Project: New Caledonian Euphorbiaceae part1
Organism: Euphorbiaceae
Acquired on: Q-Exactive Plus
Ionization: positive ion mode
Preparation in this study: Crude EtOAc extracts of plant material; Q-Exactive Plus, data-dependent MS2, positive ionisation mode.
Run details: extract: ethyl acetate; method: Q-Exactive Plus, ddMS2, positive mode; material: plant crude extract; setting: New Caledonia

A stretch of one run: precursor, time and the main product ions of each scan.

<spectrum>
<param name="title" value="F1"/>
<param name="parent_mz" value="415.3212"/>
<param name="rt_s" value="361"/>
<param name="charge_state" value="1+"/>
<mz_array>81.070 83.086 93.070 95.086 105.070 107.086 109.101 119.086 121.101 123.117 133.101 135.080 135.117 145.102 147.117 149.133 159.117 161.133 163.148 165.127 173.133 175.149 179.143 187.148 189.164 191.180 203.180 397.309</mz_array>
<intensity_array>27 13 15 64 18 47 51 34 53 19 37 17 53 8 98 39 20 100 41 9 14 15 33 15 46 41 38 8</intensity_array>
</spectrum>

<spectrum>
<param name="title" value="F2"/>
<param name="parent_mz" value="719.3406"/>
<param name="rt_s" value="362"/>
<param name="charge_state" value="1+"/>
<mz_array>63.960 63.963 98.960 222.052 309.270 351.862 425.668 719.340</mz_array>
<intensity_array>54 12 4 4 4 4 4 100</intensity_array>
</spectrum>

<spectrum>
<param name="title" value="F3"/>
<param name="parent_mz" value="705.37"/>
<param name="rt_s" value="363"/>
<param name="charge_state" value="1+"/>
<mz_array>83.086 111.081 193.083 194.087 195.089 281.099 282.103 363.178 364.181 365.182 451.194 452.197 453.201 533.272 534.275 535.279 552.285 621.285 622.292 623.294 705.372</mz_array>
<intensity_array>4 3 51 19 3 28 16 77 85 18 23 34 8 33 96 36 4 7 40 15 100</intensity_array>
</spectrum>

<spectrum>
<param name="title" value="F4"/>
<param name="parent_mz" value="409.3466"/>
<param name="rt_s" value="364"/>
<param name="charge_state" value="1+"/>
<mz_array>69.070 81.070 83.086 93.070 95.086 105.070 107.086 109.101 119.086 121.101 123.117 133.101 135.117 145.101 147.117 149.132 159.117 161.132 163.148 173.132 175.148 177.164 187.148 189.164 191.179 201.164 203.179 205.159</mz_array>
<intensity_array>20 43 30 21 100 22 92 69 42 62 29 35 34 21 37 46 19 26 33 20 42 61 37 40 18 21 42 56</intensity_array>
</spectrum>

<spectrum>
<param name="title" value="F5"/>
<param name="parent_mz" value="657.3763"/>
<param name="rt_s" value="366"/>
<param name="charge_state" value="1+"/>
<mz_array>63.910 63.913 95.086 203.031 204.035 477.336 613.385 657.376</mz_array>
<intensity_array>4 14 2 100 5 2 6 76</intensity_array>
</spectrum>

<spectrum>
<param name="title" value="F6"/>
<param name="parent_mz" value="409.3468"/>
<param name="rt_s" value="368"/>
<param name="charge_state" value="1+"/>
<mz_array>69.071 81.070 83.086 93.070 95.086 105.070 107.086 109.102 119.086 121.101 123.117 133.101 135.117 147.117 149.133 159.117 161.132 163.112 163.148 175.148 177.164 187.148 189.164 201.164 203.179 205.159 391.336 409.348</mz_array>
<intensity_array>19 43 16 22 100 28 64 57 36 63 30 37 38 38 56 19 31 19 58 47 66 47 84 20 81 38 17 18</intensity_array>
</spectrum>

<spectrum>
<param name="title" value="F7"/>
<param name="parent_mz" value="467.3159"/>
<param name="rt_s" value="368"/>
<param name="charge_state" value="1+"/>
<mz_array>95.086 107.086 109.101 119.086 121.101 133.101 145.101 147.117 149.096 159.117 173.132 175.112 175.148 185.133 187.148 189.164 191.143 199.148 201.164 203.143 213.127 215.143 231.138 233.153 403.299 421.310 449.304 467.316</mz_array>
<intensity_array>51 33 31 46 41 51 31 31 28 58 63 29 55 35 48 43 31 26 37 31 67 58 27 29 39 37 45 100</intensity_array>
</spectrum>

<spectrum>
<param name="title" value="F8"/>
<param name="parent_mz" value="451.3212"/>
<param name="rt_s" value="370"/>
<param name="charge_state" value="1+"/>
<mz_array>95.086 105.070 107.086 109.101 119.086 121.101 133.101 135.117 145.101 147.117 159.117 163.148 173.133 175.148 187.148 189.164 199.148 201.164 215.143 217.159 311.237 343.227 357.243 387.305 405.315 423.287 433.311 451.321</mz_array>
<intensity_array>85 20 21 47 23 31 48 21 15 16 15 15 22 33 29 30 19 16 45 24 16 15 15 18 61 30 31 100</intensity_array>
</spectrum>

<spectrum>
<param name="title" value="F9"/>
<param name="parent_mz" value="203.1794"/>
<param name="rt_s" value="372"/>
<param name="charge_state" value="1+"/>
<mz_array>55.055 57.070 67.055 69.071 81.070 83.086 84.960 91.054 93.070 95.086 105.070 107.086 109.101 119.086 121.101 123.117 133.101 134.105 135.117 145.101 147.117 148.120 159.117 160.124 161.132 162.136 175.148 203.179</mz_array>
<intensity_array>6 3 5 10 14 5 5 5 6 42 39 20 27 43 21 5 60 4 4 4 74 6 3 4 32 4 9 100</intensity_array>
</spectrum>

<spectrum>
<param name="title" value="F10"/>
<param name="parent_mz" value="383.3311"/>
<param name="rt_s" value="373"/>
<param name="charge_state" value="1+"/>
<mz_array>63.983 69.071 81.070 85.065 93.070 95.086 105.070 107.086 109.101 119.086 121.101 123.117 133.101 135.117 137.133 145.101 147.117 149.132 159.117 161.132 163.148 173.132 175.148 187.148 189.164 191.179 203.180 383.331</mz_array>
<intensity_array>21 20 64 17 40 100 43 57 62 73 74 27 48 63 17 16 47 62 34 71 46 17 54 16 32 78 26 21</intensity_array>
</spectrum>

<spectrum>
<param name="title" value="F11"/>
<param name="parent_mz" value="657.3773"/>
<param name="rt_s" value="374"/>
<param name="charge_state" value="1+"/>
<mz_array>63.907 63.911 107.086 135.116 151.038 203.032 204.036 417.768 613.386 614.389 657.378</mz_array>
<intensity_array>30 4 2 2 3 100 4 2 31 3 91</intensity_array>
</spectrum>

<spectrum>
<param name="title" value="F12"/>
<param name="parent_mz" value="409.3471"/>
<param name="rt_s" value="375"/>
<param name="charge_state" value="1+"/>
<mz_array>81.070 93.070 95.086 105.070 107.086 109.102 119.086 121.101 123.117 133.101 135.117 145.101 147.117 149.133 159.117 161.133 163.112 163.148 173.133 175.148 177.164 187.148 189.164 191.180 203.179 205.159 391.336 409.348</mz_array>
<intensity_array>43 26 100 24 58 60 34 57 24 35 33 18 31 51 19 26 17 43 18 41 58 44 89 19 64 31 19 20</intensity_array>
</spectrum>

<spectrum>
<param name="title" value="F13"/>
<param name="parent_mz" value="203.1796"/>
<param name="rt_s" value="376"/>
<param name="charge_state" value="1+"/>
<mz_array>55.055 57.071 67.055 69.071 81.071 83.086 84.960 91.055 93.070 95.086 105.070 107.086 109.102 119.086 121.102 123.117 133.101 134.104 135.117 145.101 147.117 148.120 159.117 160.122 161.133 174.140 175.148 203.180</mz_array>
<intensity_array>6 4 5 12 13 7 5 5 6 32 33 20 24 38 16 4 59 5 5 5 57 5 4 5 34 3 9 100</intensity_array>
</spectrum>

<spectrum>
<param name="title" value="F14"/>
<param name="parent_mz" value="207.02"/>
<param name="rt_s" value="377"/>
<mz_array>69.070 95.086 107.086 109.065 115.964 116.973 133.102 133.975 142.975 184.002 189.164</mz_array>
<intensity_array>2 13 3 3 100 2 2 26 2 4 3</intensity_array>
</spectrum>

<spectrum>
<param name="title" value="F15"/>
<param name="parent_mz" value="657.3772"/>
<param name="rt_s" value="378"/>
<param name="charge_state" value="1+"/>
<mz_array>77.983 95.086 109.102 159.021 176.976 203.031 301.882 473.229 477.334 613.391 625.314 657.375</mz_array>
<intensity_array>2 1 2 2 2 65 2 2 8 12 9 100</intensity_array>
</spectrum>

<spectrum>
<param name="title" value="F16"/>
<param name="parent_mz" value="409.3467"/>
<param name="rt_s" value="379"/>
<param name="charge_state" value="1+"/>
<mz_array>69.071 81.070 83.086 93.070 95.086 105.070 107.086 109.102 119.086 121.101 123.117 133.101 135.117 147.117 149.133 159.117 161.133 163.148 173.133 175.148 177.164 187.149 189.164 201.164 203.180 205.159 215.180 409.349</mz_array>
<intensity_array>19 34 13 24 100 20 72 54 38 51 21 34 29 27 34 17 25 30 14 41 51 30 41 16 29 31 12 15</intensity_array>
</spectrum>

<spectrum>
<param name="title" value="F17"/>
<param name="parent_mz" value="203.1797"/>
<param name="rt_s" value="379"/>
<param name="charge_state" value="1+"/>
<mz_array>55.055 67.055 69.071 81.070 83.086 91.055 93.071 95.086 105.070 107.086 109.102 119.086 120.089 121.102 123.117 133.101 134.105 135.117 145.102 147.117 148.120 159.117 160.124 161.133 162.137 174.139 175.148 203.180</mz_array>
<intensity_array>6 4 10 12 6 4 6 32 32 17 23 38 3 17 5 52 3 4 4 63 5 4 4 35 3 3 9 100</intensity_array>
</spectrum>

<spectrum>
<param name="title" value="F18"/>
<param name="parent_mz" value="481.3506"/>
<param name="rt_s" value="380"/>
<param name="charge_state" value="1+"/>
<mz_array>63.901 67.055 121.101 240.746 352.350 481.351</mz_array>
<intensity_array>11 1 1 1 1 100</intensity_array>
</spectrum>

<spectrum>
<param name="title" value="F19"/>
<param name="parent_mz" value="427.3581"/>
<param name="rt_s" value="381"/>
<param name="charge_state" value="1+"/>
<mz_array>81.071 95.086 107.086 109.102 119.086 121.102 123.081 123.117 133.101 135.117 147.117 149.133 161.133 163.148 175.149 177.164 187.148 189.164 201.164 203.180 205.159 207.175 219.175 255.211 331.264 357.279 409.348 427.358</mz_array>
<intensity_array>9 24 15 14 11 14 9 7 11 18 16 15 12 16 10 11 18 28 16 22 30 26 10 8 38 25 9 100</intensity_array>
</spectrum>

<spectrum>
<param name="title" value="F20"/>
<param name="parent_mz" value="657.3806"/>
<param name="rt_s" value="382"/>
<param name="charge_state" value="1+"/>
<mz_array>63.981 81.070 128.001 160.915 203.031 292.367 323.980 365.100 477.332 485.192 515.277 607.302 608.306 613.388 625.314 626.323 645.499 657.375</mz_array>
<intensity_array>40 4 3 2 47 2 2 3 10 4 5 13 5 3 100 17 3 82</intensity_array>
</spectrum>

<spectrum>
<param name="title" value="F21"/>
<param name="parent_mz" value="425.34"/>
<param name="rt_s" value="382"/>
<mz_array>81.070 93.070 95.086 105.070 107.086 109.101 111.081 119.086 121.101 123.117 133.101 135.117 145.101 147.117 149.133 159.117 161.132 163.112 163.148 173.132 175.148 177.164 187.148 189.164 201.164 205.159 219.174 425.342</mz_array>
<intensity_array>48 38 100 33 80 68 75 66 75 32 57 68 50 67 51 47 93 37 47 34 44 40 56 40 54 98 29 33</intensity_array>
</spectrum>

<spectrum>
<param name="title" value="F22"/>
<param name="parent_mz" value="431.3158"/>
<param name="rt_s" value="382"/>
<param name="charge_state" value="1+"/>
<mz_array>69.071 81.070 83.086 93.070 95.086 97.102 99.044 101.060 107.086 109.101 119.086 121.101 123.117 133.101 135.117 147.117 149.133 159.117 161.132 163.112 167.107 175.112 177.127 181.122 189.127 193.122 195.138 207.138</mz_array>
<intensity_array>21 30 21 30 73 22 29 23 86 59 38 100 34 66 93 68 27 22 25 32 30 22 61 35 20 23 46 26</intensity_array>
</spectrum>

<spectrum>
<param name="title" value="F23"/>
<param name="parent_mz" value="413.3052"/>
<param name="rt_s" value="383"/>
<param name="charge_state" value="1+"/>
<mz_array>63.958 69.070 81.070 83.086 93.070 95.086 99.044 107.086 109.101 119.086 121.101 133.101 135.117 145.101 147.117 159.117 161.132 163.112 173.132 175.112 177.127 187.148 189.164 193.122 219.174 377.283 395.295 413.303</mz_array>
<intensity_array>38 26 36 34 26 58 35 61 48 57 71 100 57 28 79 38 29 72 30 91 55 27 27 81 27 36 59 30</intensity_array>
</spectrum>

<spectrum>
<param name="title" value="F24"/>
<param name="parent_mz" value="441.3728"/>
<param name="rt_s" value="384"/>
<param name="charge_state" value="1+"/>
<mz_array>67.055 69.070 81.070 83.086 93.070 95.086 105.070 107.086 109.101 119.086 121.101 123.117 133.101 135.117 137.132 147.117 149.133 159.117 161.133 163.148 173.132 175.148 177.164 187.148 189.164 191.180 201.164 203.180</mz_array>
<intensity_array>16 25 54 17 21 100 14 43 73 26 42 44 34 40 41 27 28 21 23 19 18 24 18 20 22 25 16 17</intensity_array>
</spectrum>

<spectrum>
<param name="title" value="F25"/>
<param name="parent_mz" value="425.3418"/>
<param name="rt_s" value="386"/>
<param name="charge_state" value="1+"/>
<mz_array>69.070 81.070 93.070 95.086 105.070 107.086 109.101 119.086 121.101 123.117 133.101 135.117 145.101 147.117 149.132 159.117 161.132 163.148 173.132 175.148 177.164 187.148 189.164 191.179 201.164 203.179 205.159 425.341</mz_array>
<intensity_array>29 57 29 100 69 65 84 77 80 35 46 67 25 52 51 26 50 38 25 69 35 35 58 50 24 27 26 68</intensity_array>
</spectrum>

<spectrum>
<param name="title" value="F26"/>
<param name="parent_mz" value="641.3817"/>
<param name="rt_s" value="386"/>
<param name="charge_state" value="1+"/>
<mz_array>187.036 188.040 641.381</mz_array>
<intensity_array>100 5 49</intensity_array>
</spectrum>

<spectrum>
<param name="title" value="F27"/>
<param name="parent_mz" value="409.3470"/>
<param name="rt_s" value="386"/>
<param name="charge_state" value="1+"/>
<mz_array>69.070 81.070 93.070 95.086 105.070 107.086 109.101 119.086 121.101 123.117 133.101 135.117 145.101 147.117 149.132 159.117 161.132 163.112 163.148 173.133 175.148 177.164 187.148 189.164 201.164 203.179 205.159 391.336</mz_array>
<intensity_array>28 56 28 100 31 72 65 41 66 29 41 39 21 41 50 26 32 20 51 22 49 58 47 89 24 67 35 18</intensity_array>
</spectrum>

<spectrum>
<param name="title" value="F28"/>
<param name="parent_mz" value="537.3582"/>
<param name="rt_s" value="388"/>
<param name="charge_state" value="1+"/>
<mz_array>63.907 81.070 93.070 95.086 107.086 109.102 119.086 121.101 133.101 135.117 145.101 147.117 149.132 151.039 153.055 159.117 161.132 163.112 167.070 173.132 175.148 177.055 179.070 187.147 205.086 205.159 207.101 299.164</mz_array>
<intensity_array>11 7 4 9 11 8 8 11 11 11 5 10 7 16 100 12 10 6 6 7 5 18 30 6 20 9 10 7</intensity_array>
</spectrum>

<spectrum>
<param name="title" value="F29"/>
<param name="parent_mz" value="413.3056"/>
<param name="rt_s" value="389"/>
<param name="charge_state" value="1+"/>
<mz_array>64.055 81.070 93.070 95.086 99.044 105.070 107.086 109.101 119.086 121.101 123.117 133.101 135.080 135.117 145.101 147.117 149.132 159.117 161.132 173.132 175.112 175.148 187.148 189.127 189.163 201.164 301.216 395.294</mz_array>
<intensity_array>23 43 47 62 70 29 79 65 46 68 24 56 23 52 37 48 29 45 41 30 25 32 35 26 30 45 100 24</intensity_array>
</spectrum>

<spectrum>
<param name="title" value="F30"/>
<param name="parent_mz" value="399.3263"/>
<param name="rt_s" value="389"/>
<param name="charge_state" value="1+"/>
<mz_array>57.071 67.055 69.071 81.070 83.086 93.070 95.086 107.086 109.101 119.086 121.101 123.117 133.101 135.117 137.132 147.117 149.132 159.117 161.132 163.148 173.132 175.148 201.164 203.180 215.179 219.138 229.195 353.319</mz_array>
<intensity_array>9 9 12 65 12 8 93 13 42 8 18 43 11 16 100 14 15 10 15 9 17 18 10 16 10 9 8 6</intensity_array>
</spectrum>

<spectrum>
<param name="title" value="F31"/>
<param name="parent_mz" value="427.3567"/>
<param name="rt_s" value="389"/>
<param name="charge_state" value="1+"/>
<mz_array>69.070 81.070 83.086 85.065 93.070 95.086 105.070 107.086 109.101 113.096 119.086 121.101 123.117 133.101 135.117 145.101 147.117 149.132 159.117 161.132 163.148 175.148 177.164 187.148 189.163 201.164 203.179 205.159</mz_array>
<intensity_array>20 38 13 17 23 100 17 39 64 19 32 47 20 44 36 13 42 39 15 28 35 22 14 15 31 13 19 22</intensity_array>
</spectrum>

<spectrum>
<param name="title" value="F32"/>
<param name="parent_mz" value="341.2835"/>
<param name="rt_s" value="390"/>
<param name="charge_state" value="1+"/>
<mz_array>69.070 81.070 93.070 95.086 107.086 109.101 119.086 121.101 123.117 133.101 135.080 135.117 145.101 147.117 149.132 161.132 163.111 163.148 173.132 175.111 187.148 189.163 201.163 203.143 203.179 205.159 213.163 231.174</mz_array>
<intensity_array>20 63 48 74 76 56 43 91 74 41 46 100 21 33 18 37 26 25 19 23 25 38 18 20 29 31 21 21</intensity_array>
</spectrum>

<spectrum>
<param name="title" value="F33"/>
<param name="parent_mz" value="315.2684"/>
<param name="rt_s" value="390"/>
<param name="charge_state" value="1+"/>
<mz_array>69.071 81.070 83.086 93.070 95.086 107.086 109.101 119.086 121.101 123.117 127.112 133.101 135.117 147.117 149.132 159.117 161.132 173.132 175.148 177.127 177.164 187.148 189.164 201.164 203.180 215.179 297.257 315.268</mz_array>
<intensity_array>18 36 18 23 75 46 100 29 45 29 18 35 45 40 25 25 41 24 25 34 18 39 38 26 27 26 51 36</intensity_array>
</spectrum>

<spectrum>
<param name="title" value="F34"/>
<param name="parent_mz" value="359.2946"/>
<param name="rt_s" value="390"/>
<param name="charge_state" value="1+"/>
<mz_array>81.070 83.086 85.065 93.070 95.086 107.086 109.101 119.086 121.101 123.117 127.112 133.101 135.117 145.101 147.117 149.132 159.117 161.132 163.148 173.132 175.148 177.164 187.148 189.164 203.180 213.163 229.195 231.174</mz_array>
<intensity_array>22 14 25 15 69 38 100 21 44 17 42 37 30 14 28 18 16 21 12 21 12 14 17 25 20 12 28 13</intensity_array>
</spectrum>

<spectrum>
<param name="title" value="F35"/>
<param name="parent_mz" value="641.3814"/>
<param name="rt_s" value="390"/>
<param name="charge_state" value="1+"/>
<mz_array>187.036 188.040 241.104 323.147 341.157 342.160 441.209 442.213 477.334 541.261 542.265 641.390</mz_array>
<intensity_array>44 2 2 4 43 4 100 12 3 51 9 12</intensity_array>
</spectrum>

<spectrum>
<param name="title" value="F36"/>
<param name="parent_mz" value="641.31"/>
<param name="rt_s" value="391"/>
<mz_array>187.036 323.146 341.157 342.160 441.209 442.213 541.262 542.265</mz_array>
<intensity_array>31 4 42 3 100 11 50 7</intensity_array>
</spectrum>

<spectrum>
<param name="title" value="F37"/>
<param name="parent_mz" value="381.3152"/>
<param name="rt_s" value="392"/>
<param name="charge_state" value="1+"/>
<mz_array>81.070 93.070 95.086 105.070 107.086 109.101 119.086 121.101 123.117 133.101 135.080 135.117 145.101 147.117 149.132 159.117 161.132 163.112 163.148 173.132 175.112 175.148 177.127 187.148 189.163 201.164 205.158 381.315</mz_array>
<intensity_array>52 31 61 34 55 36 50 42 18 43 47 36 17 47 50 52 79 17 40 20 24 100 15 19 20 20 16 24</intensity_array>
</spectrum>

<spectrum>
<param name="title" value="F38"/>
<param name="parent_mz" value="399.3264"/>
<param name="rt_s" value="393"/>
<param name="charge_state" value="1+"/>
<mz_array>63.979 69.070 81.070 85.065 93.070 95.086 105.070 107.086 109.101 119.086 121.101 123.117 133.101 135.081 135.117 137.132 145.101 147.117 149.132 159.117 161.132 163.112 163.148 173.133 175.148 187.148 189.163 205.159</mz_array>
<intensity_array>21 20 52 70 32 76 45 56 52 82 62 22 61 31 38 18 20 53 47 32 100 23 34 22 66 22 17 39</intensity_array>
</spectrum>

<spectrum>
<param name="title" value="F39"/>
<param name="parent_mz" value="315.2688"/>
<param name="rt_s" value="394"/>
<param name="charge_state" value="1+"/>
<mz_array>63.911 67.055 81.070 93.070 95.086 107.086 109.101 119.086 121.101 123.117 133.101 135.117 145.101 147.116 149.132 159.117 161.132 163.112 163.148 173.132 175.148 177.127 187.148 189.164 201.163 203.179 297.257 315.267</mz_array>
<intensity_array>35 26 47 25 92 51 100 37 53 32 38 50 21 35 23 31 31 27 26 24 27 67 39 34 22 20 45 62</intensity_array>
</spectrum>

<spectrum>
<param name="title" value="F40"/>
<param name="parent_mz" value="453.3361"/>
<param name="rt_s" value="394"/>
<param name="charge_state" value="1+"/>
<mz_array>63.953 81.070 95.086 105.070 107.086 109.101 119.086 121.101 133.101 135.081 135.117 145.101 147.117 149.132 161.132 163.148 173.133 175.148 177.164 187.148 189.164 201.164 203.143 203.179 213.164 221.154 407.332 453.340</mz_array>
<intensity_array>43 45 98 46 58 72 81 65 52 51 58 31 44 37 42 26 34 92 41 54 100 44 33 64 26 46 35 32</intensity_array>
</spectrum>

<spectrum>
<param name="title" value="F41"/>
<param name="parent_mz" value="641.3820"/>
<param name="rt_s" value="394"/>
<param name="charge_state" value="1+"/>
<mz_array>64.026 64.030 73.881 93.945 95.086 105.070 133.966 187.037 188.041 341.158 374.662 441.209 463.435 477.336 526.326 541.262 542.264 569.654 597.392 598.396 641.383</mz_array>
<intensity_array>17 9 2 2 3 2 2 84 3 9 2 16 2 4 2 12 3 2 30 3 100</intensity_array>
</spectrum>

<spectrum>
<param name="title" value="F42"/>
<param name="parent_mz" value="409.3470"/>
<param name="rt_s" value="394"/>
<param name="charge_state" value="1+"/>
<mz_array>69.071 81.070 93.070 95.086 105.070 107.086 109.102 119.086 121.101 123.117 133.101 135.117 145.101 147.117 149.133 161.133 163.148 173.132 175.148 177.164 187.148 189.164 191.180 201.164 203.180 205.159 391.336 409.347</mz_array>
<intensity_array>20 41 25 100 24 60 56 31 53 27 35 33 18 32 56 26 46 19 39 58 47 84 17 20 67 30 20 19</intensity_array>
</spectrum>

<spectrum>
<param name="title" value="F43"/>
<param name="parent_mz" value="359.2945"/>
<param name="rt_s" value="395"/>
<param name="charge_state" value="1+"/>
<mz_array>81.070 83.086 85.065 93.070 95.086 107.086 109.101 119.086 121.101 123.117 127.112 133.101 135.117 137.132 145.101 147.117 149.133 159.117 161.132 163.148 173.133 177.164 187.148 189.164 203.179 229.195 231.175 341.283</mz_array>
<intensity_array>19 15 20 14 67 37 100 20 47 16 44 35 31 11 16 23 16 15 21 13 25 12 16 29 20 27 12 11</intensity_array>
</spectrum>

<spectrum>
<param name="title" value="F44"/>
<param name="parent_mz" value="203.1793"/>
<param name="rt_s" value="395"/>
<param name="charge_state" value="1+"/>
<mz_array>55.055 57.070 67.055 69.070 81.070 83.086 84.960 91.055 93.070 95.086 105.070 107.086 109.101 119.086 121.101 123.117 133.101 134.104 135.117 145.101 147.117 148.120 159.117 160.122 161.132 162.136 175.148 203.179</mz_array>
<intensity_array>7 4 5 10 13 6 3 5 6 32 26 18 25 39 17 4 66 4 5 5 62 5 4 5 34 3 10 100</intensity_array>
</spectrum>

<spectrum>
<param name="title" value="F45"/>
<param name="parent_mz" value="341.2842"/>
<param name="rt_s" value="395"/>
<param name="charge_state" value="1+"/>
<mz_array>81.070 83.086 85.065 93.070 95.086 105.070 107.086 109.102 119.086 121.101 123.117 133.101 135.117 145.101 147.117 149.132 159.117 161.133 163.148 173.132 175.148 187.148 189.164 201.164 203.180 213.164 323.273 341.286</mz_array>
<intensity_array>33 16 29 29 100 18 63 59 38 85 30 42 37 17 41 17 21 33 27 25 21 24 63 17 36 18 22 19</intensity_array>
</spectrum>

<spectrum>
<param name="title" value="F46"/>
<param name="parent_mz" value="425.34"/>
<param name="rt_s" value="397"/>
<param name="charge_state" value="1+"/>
<mz_array>69.070 81.070 93.070 95.086 105.070 107.086 109.101 110.105 119.086 121.101 122.105 123.117 133.101 135.117 147.117 149.132 159.117 161.133 162.136 163.112 163.149 175.148 177.164 187.149 189.164 191.143 191.179 203.179</mz_array>
<intensity_array>23 50 27 100 25 71 88 19 44 71 20 28 40 53 42 32 24 49 18 19 25 49 17 22 45 21 19 38</intensity_array>
</spectrum>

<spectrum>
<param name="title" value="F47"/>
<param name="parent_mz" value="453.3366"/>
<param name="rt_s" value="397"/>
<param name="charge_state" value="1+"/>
<mz_array>63.909 81.070 95.086 107.086 109.101 119.086 121.101 133.101 135.081 135.117 147.117 149.132 161.132 163.148 175.148 177.164 187.148 189.164 191.179 201.164 203.144 203.179 205.159 217.159 221.154 311.238 407.331 453.337</mz_array>
<intensity_array>16 14 50 70 30 24 31 26 28 17 17 29 24 16 36 19 24 29 14 16 31 41 13 16 100 15 23 45</intensity_array>
</spectrum>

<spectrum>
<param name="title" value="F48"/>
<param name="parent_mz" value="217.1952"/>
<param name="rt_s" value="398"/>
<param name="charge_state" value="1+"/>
<mz_array>55.055 67.055 69.070 81.070 83.086 91.055 93.070 95.086 96.089 105.070 107.086 109.101 119.086 121.101 123.117 133.101 135.117 147.117 148.120 149.132 157.101 159.117 161.132 162.135 175.148 189.164 199.148 217.195</mz_array>
<intensity_array>4 9 12 28 7 6 14 59 4 24 39 64 32 46 29 28 19 44 5 5 5 9 62 5 19 9 9 100</intensity_array>
</spectrum>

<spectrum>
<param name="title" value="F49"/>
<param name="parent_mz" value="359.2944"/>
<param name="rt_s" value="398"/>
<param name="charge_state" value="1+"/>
<mz_array>63.905 81.070 83.086 85.065 93.070 95.086 107.086 109.101 119.086 121.101 123.116 127.112 133.101 135.117 137.096 145.101 147.117 149.132 159.117 161.132 163.149 173.133 187.148 189.164 203.179 215.179 229.195 231.174</mz_array>
<intensity_array>30 27 12 18 15 64 43 100 21 45 15 36 35 23 15 13 21 13 15 20 13 23 17 27 19 15 26 13</intensity_array>
</spectrum>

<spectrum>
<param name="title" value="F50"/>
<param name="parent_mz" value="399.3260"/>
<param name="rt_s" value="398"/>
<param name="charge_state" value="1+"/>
<mz_array>69.070 81.070 85.065 93.070 95.086 105.070 107.086 109.101 119.086 121.101 123.117 133.101 135.080 135.117 145.101 147.117 149.132 159.117 161.132 163.111 163.148 173.132 175.148 177.128 187.148 189.164 191.180 205.158</mz_array>
<intensity_array>18 59 58 34 100 46 67 61 77 77 23 56 31 56 19 48 47 34 76 19 32 19 63 20 18 20 22 33</intensity_array>
</spectrum>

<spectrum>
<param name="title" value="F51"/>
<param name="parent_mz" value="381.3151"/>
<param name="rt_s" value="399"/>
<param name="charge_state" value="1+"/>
<mz_array>64.022 81.070 93.070 95.086 105.070 107.086 109.101 119.086 121.101 123.117 133.101 135.080 135.117 145.101 147.117 149.132 159.117 161.132 163.112 163.148 173.132 175.112 175.148 187.148 189.163 201.164 205.159 381.316</mz_array>
<intensity_array>18 52 34 69 33 53 48 58 46 21 45 55 33 18 49 56 60 86 15 39 25 24 100 23 25 19 15 24</intensity_array>
</spectrum>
